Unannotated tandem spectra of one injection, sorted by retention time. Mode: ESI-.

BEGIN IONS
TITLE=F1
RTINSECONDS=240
540.14 100
359.00 28
362.87 26
451.93 21
330.91 18
392.00 18
380.88 14
408.82 14
736.00 12
524.50 10
431.00 9
532.76 7
504.40 6
374.15 5
552.64 5
END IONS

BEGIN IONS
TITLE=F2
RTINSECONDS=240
540.47 100
452.08 75
358.85 34
428.00 8
524.29 8
378.71 6
364.00 5
803.00 5
301.40 4
488.64 3
END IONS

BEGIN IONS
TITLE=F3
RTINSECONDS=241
540.27 100
424.46 21
399.00 21
480.13 18
321.62 17
553.31 15
452.86 11
778.43 7
407.09 6
491.50 4
524.00 4
717.71 4
END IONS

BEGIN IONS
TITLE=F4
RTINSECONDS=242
540.09 100
525.17 19
512.16 14
806.00 13
452.15 11
480.04 11
532.29 9
324.60 8
390.00 5
432.00 5
613.25 5
END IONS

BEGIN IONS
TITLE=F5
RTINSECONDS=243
540.35 100
452.07 11
480.50 9
532.35 9
523.83 8
617.00 7
313.40 6
358.86 6
444.00 5
404.64 4
END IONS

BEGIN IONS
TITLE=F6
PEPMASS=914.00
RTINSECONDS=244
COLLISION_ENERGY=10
913.88 100
464.95 79
348.95 44
457.02 39
372.90 37
557.86 37
690.92 37
467.91 35
511.88 32
853.89 32
689.85 30
339.06 29
537.03 29
543.85 29
370.94 27
377.09 27
392.00 26
474.40 26
767.90 26
773.85 26
873.85 26
334.94 24
440.93 24
606.07 24
809.88 24
392.96 23
445.87 23
665.94 23
END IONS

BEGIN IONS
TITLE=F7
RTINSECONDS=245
540.38 100
480.11 12
315.60 6
363.00 6
341.50 5
301.71 4
391.40 4
432.60 4
523.43 3
END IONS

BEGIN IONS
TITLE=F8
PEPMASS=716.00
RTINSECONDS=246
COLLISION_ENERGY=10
715.94 100
615.89 88
491.91 86
359.05 71
509.92 67
551.97 51
330.96 47
347.96 43
451.87 37
676.85 35
695.89 33
511.90 29
307.15 24
507.91 24
542.83 22
335.97 20
405.93 20
482.88 20
504.98 20
301.15 18
356.96 18
394.93 18
592.01 18
595.94 18
322.95 16
396.00 16
414.90 16
563.95 16
END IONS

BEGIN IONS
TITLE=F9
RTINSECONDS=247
540.29 100
339.00 23
480.69 14
744.60 14
525.00 13
407.50 11
323.80 10
452.04 10
699.25 9
378.69 9
421.88 9
358.67 5
418.00 5
END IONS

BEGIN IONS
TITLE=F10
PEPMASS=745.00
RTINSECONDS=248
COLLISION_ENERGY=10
744.86 100
560.88 34
644.85 34
521.00 30
726.87 30
704.84 25
724.87 25
540.96 25
600.85 23
684.96 23
500.92 22
564.92 21
420.94 20
706.89 20
624.92 19
331.05 19
636.90 19
364.95 17
604.97 17
454.93 17
298.96 15
358.95 15
512.86 15
432.95 15
474.89 15
532.89 15
664.83 15
452.98 13
END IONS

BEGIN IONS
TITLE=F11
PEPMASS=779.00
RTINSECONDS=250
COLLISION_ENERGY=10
778.85 100
658.84 70
698.94 67
450.94 50
534.94 43
718.81 42
574.94 40
503.05 39
634.92 38
594.88 37
758.85 36
548.84 35
554.91 33
304.94 32
322.95 28
379.03 28
508.95 27
319.01 27
398.95 27
478.90 27
630.96 27
738.81 26
514.91 25
401.00 24
598.92 24
335.04 22
428.89 22
588.88 21
END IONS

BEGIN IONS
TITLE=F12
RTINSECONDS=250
540.20 100
418.77 23
465.36 9
452.22 8
391.33 7
480.46 6
338.90 5
358.82 5
425.00 4
END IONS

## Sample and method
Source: Mus musculus
Instrument: ABI Sciex 5500 QTrap
Method: precursor scan 255, negative mode, C18
Genotype: Gpx4 knockout
Material: embryonic eye lens
Time: embryonic day 18.5
Run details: sample source: Eye lens tissue; chromatography: Reversed phase; Thermo Accucore C18 (100 x 4.6mm, 2um)
Project: Deficiency in glutathione peroxidase 4 (GPX4) results in abnormal lens development and newborn cataract
Accession: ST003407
